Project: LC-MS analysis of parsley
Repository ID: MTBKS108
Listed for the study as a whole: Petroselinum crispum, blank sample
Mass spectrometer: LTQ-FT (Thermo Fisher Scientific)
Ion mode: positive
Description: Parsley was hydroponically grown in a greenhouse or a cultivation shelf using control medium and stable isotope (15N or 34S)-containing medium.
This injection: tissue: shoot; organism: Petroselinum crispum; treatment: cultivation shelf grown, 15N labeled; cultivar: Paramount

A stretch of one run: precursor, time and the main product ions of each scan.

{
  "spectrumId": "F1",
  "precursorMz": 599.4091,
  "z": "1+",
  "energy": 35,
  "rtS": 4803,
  "masses": [205.015,211.170,221.044,222.209,244.937,313.261,317.342,347.379,366.674,377.379,380.158,403.156,407.072,416.241,427.423,503.459,507.251,508.534,510.861,533.808,554.732,561.483,563.429,564.396,581.674,582.489,583.585,591.034],
  "heights": [108,155,547,138,90,84,135,84,164,149,85,89,80,143,100,120,498,955,99,85,164,99,171,301,999,979,513,296]
}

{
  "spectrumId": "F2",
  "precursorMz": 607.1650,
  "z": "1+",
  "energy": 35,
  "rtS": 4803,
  "masses": [271.051,313.165,403.207,475.114,588.809],
  "heights": [999,28,27,743,51]
}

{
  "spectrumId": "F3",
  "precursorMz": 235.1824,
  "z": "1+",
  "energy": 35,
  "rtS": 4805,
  "masses": [104.952,122.949],
  "heights": [367,999]
}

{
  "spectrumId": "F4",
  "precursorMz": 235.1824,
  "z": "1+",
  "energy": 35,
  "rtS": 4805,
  "masses": [104.933,105.980,122.951,123.966],
  "heights": [371,222,999,666]
}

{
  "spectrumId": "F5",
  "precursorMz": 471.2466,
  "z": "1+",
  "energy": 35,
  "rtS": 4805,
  "masses": [176.934,193.147,195.044,217.970,234.286,235.035,245.078,261.919,296.107,309.378,313.304,333.359,339.130,359.393,379.289,384.300,413.462,415.434,425.207,430.186,435.246,441.751,445.786,447.804,451.396,452.682,453.434,465.416],
  "heights": [49,37,75,851,46,37,40,77,79,92,104,37,37,52,46,118,61,46,164,999,46,101,84,297,98,207,425,37]
}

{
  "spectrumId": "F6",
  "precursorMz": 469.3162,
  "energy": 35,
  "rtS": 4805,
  "masses": [189.006,200.988,235.292,243.294,259.047,267.238,295.015,307.237,311.385,325.302,327.298,334.656,348.969,385.154,405.155,405.914,419.392,426.382,427.786,429.008,437.736,446.033,450.538,451.260],
  "heights": [369,210,844,246,692,381,409,309,525,318,345,309,265,509,389,189,175,248,999,190,269,538,169,518]
}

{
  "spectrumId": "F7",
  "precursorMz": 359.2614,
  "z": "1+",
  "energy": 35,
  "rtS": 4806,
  "masses": [105.982,120.853,124.894,135.161,149.141,158.864,179.185,185.144,205.149,206.911,214.962,245.053,247.228,251.308,265.257,281.152,283.205,296.314,297.309,310.192,311.355,318.086,322.029,323.261,327.408,336.131,346.914],
  "heights": [208,74,52,123,57,85,46,57,74,69,100,74,188,999,323,52,57,628,137,63,63,117,95,177,131,41,96]
}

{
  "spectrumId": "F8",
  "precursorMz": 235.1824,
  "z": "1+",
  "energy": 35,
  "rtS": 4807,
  "masses": [104.880,105.906,122.933,123.939],
  "heights": [339,193,999,565]
}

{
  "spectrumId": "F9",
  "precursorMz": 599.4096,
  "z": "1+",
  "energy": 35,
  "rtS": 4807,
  "masses": [184.930,221.171,247.206,263.272,275.248,287.242,299.308,301.182,347.343,365.361,377.383,387.339,390.655,391.348,423.065,427.459,428.442,431.338,441.445,445.290,467.342,489.446,507.354,553.272,577.656,580.309,581.586,591.257],
  "heights": [52,502,81,44,58,81,47,44,35,55,64,77,55,165,34,96,47,54,48,38,37,43,999,57,43,58,546,75]
}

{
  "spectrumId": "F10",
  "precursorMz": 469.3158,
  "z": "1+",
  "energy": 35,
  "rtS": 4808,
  "masses": [160.968,207.167,216.004,250.208,259.273,267.255,285.235,289.317,329.908,346.938,350.193,351.297,359.416,363.297,385.231,387.388,395.362,405.385,409.451,413.232,422.475,423.344,450.742,451.476,460.101],
  "heights": [165,204,542,183,739,356,307,184,149,271,254,166,219,131,219,215,542,271,148,256,250,749,999,919,652]
}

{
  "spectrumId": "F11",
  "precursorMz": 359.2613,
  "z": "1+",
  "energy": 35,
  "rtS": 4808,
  "masses": [105.974,145.034,152.948,159.180,163.083,164.902,175.155,199.080,205.098,227.058,227.919,233.041,245.050,245.728,261.199,265.301,269.313,281.310,283.003,318.391,320.966,323.329,327.210,331.145,332.136,335.835,339.398,350.333],
  "heights": [312,171,171,133,335,263,134,146,172,172,160,304,134,146,286,999,310,184,199,159,156,396,158,146,258,210,319,160]
}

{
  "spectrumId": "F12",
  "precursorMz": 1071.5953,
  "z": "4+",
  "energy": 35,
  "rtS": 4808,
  "masses": [409.333,508.417,764.740,778.915,844.518,845.229,900.161,908.755,909.736,1025.521,1108.231,1170.053,1235.176,1236.081,1259.724,1284.755,1292.766,1293.410,1300.791,1322.006,1364.819,1365.619,1370.955,1497.873,1660.841,1754.399,1874.692,1891.288],
  "heights": [139,34,55,52,63,47,72,640,179,61,39,59,999,195,228,30,819,122,49,126,32,31,32,41,58,29,30,39]
}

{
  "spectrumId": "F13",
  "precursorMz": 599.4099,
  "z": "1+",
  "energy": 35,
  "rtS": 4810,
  "masses": [182.088,196.202,203.172,221.118,237.190,247.073,275.311,277.230,293.237,299.276,301.206,371.219,377.455,389.322,391.293,437.116,441.311,445.705,459.223,469.264,493.530,507.506,533.797,537.967,539.511,563.651,581.481,582.572],
  "heights": [48,65,60,228,59,49,66,90,63,128,53,66,63,92,225,49,82,68,101,79,80,999,117,81,66,130,785,98]
}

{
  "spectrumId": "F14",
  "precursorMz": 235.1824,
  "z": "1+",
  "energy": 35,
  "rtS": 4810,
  "masses": [104.907,105.965,122.977,123.968],
  "heights": [371,265,999,660]
}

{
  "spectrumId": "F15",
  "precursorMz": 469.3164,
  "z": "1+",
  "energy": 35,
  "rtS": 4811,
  "masses": [269.264,276.979,327.241,343.388,362.999,365.141,399.104,405.384,409.260,412.208,413.211,419.900,428.157,433.101,437.474,438.408,451.291,451.944,460.059],
  "heights": [145,175,175,237,320,175,206,206,114,175,236,145,258,206,298,147,999,354,268]
}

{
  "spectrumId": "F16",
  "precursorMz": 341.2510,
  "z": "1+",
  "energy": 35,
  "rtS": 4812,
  "masses": [109.057,121.007,135.023,217.018,231.130,247.263,305.340,323.224],
  "heights": [20,29,40,23,24,42,31,999]
}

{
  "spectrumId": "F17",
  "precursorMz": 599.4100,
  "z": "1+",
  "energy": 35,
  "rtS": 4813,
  "masses": [183.064,221.213,285.192,287.282,299.273,313.168,349.286,351.146,365.436,373.302,377.221,383.406,389.236,391.401,417.204,419.451,435.348,441.398,477.174,501.352,507.443,523.365,535.180,553.480,555.858,563.403,581.450,582.508],
  "heights": [49,410,107,53,124,92,71,48,63,63,78,64,52,249,65,60,64,127,77,143,999,50,65,238,76,192,639,119]
}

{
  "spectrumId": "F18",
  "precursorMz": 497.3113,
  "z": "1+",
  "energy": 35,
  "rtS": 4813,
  "masses": [171.058,181.078,184.197,196.045,199.159,217.192,221.147,241.153,243.211,253.044,261.136,267.296,277.145,295.195,303.364,331.097,335.366,359.187,365.276,369.161,423.397,440.283,441.359,443.464,451.363,461.479,478.738,479.440],
  "heights": [65,75,61,50,133,55,78,74,259,58,177,75,109,147,108,85,999,51,59,74,58,86,124,297,72,225,120,505]
}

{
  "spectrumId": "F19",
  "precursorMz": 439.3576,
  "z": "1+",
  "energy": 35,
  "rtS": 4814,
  "masses": [133.124,147.009,159.163,161.057,177.168,191.181,201.116,203.165,217.135,231.181,235.097,245.114,247.036,249.171,256.918,267.009,273.075,289.121,343.393,351.308,367.209,371.263,379.303,383.202,393.358,403.299,409.727,421.364],
  "heights": [26,70,48,39,40,999,147,349,249,182,61,42,72,138,41,24,26,28,24,43,35,26,36,162,358,33,72,516]
}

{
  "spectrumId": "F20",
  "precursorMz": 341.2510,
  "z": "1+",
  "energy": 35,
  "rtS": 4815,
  "masses": [120.980,135.086,247.300,305.344,323.234],
  "heights": [33,35,49,21,999]
}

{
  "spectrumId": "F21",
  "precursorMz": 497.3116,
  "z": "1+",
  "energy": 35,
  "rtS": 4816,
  "masses": [173.125,181.027,187.179,199.250,201.113,211.070,237.214,243.171,261.215,303.195,315.262,327.297,331.353,333.345,335.298,341.399,369.367,377.293,387.473,403.732,404.446,405.356,419.502,441.323,443.519,461.313,479.375,488.375],
  "heights": [97,55,53,100,66,52,81,89,106,115,65,132,96,68,999,68,243,85,75,52,59,58,67,88,257,244,729,74]
}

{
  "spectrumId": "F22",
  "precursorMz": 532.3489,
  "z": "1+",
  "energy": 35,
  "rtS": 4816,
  "masses": [244.985,308.347,380.260,383.425,420.298,444.424,472.098,483.035,501.298,503.945,513.658,514.595,523.147],
  "heights": [271,271,162,224,130,146,146,146,192,252,146,999,489]
}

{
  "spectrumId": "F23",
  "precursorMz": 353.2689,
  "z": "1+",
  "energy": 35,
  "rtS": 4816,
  "masses": [123.055,145.143,147.009,148.968,151.055,161.123,163.212,165.119,173.145,177.098,205.067,243.198,261.282,263.257,311.769,317.374,335.404],
  "heights": [29,24,21,40,26,25,47,24,47,36,32,328,999,27,43,44,445]
}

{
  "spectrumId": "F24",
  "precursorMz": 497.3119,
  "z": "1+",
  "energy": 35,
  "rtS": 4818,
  "masses": [144.997,159.086,161.122,173.050,182.830,187.093,188.978,211.266,259.184,261.263,265.283,289.352,303.273,321.200,323.370,335.367,341.380,351.414,363.285,369.274,387.422,389.348,405.185,419.489,425.268,443.290,461.454,479.409],
  "heights": [70,51,51,98,42,50,41,42,61,198,54,61,122,52,62,999,44,196,70,195,71,54,68,70,44,321,297,748]
}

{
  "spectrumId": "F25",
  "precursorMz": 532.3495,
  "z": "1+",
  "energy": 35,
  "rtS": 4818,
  "masses": [221.184,266.960,269.090,305.332,346.043,375.350,419.025,421.323,449.309,459.178,473.364,478.172,486.863,501.587,514.310,515.094],
  "heights": [174,174,360,160,174,158,259,276,191,192,360,259,225,157,999,306]
}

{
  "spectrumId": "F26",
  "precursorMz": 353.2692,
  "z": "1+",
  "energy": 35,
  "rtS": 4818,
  "masses": [123.075,131.070,145.012,149.140,151.104,159.068,161.159,163.129,173.045,177.069,187.079,243.294,245.289,261.199,263.243,279.310,317.332,335.322],
  "heights": [29,23,28,36,24,21,23,61,38,52,47,307,24,999,34,91,63,427]
}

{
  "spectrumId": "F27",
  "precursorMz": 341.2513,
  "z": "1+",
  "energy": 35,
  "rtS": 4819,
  "masses": [109.020,120.968,135.014,149.108,217.140,305.309,323.233],
  "heights": [28,40,35,25,24,27,999]
}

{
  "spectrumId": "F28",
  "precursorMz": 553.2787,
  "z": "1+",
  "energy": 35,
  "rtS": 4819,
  "masses": [187.186,190.945,237.176,245.131,279.151,297.268,334.020,338.061,360.196,363.897,365.350,366.892,385.657,397.400,411.360,413.494,418.215,437.173,443.527,453.443,486.479,489.141,491.738,508.823,517.234,534.248,535.399,543.757],
  "heights": [73,81,82,110,120,112,187,81,81,97,224,162,81,241,119,135,126,354,112,73,216,97,150,90,82,120,999,262]
}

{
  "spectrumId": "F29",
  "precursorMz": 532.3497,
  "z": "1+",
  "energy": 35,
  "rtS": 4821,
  "masses": [264.022,275.256,307.071,338.093,390.158,405.282,408.496,420.101,421.196,432.261,444.283,458.505,497.393,504.951,510.848,514.845,523.270],
  "heights": [86,95,111,103,202,69,69,189,160,103,197,144,362,94,102,999,119]
}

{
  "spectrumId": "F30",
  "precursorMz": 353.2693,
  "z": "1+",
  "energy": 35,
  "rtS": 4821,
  "masses": [123.110,147.062,149.109,151.059,159.009,161.090,163.086,173.110,177.155,187.121,243.267,261.185,263.252,279.285,317.343,335.353],
  "heights": [26,24,31,25,24,23,55,48,35,31,302,999,29,80,59,450]
}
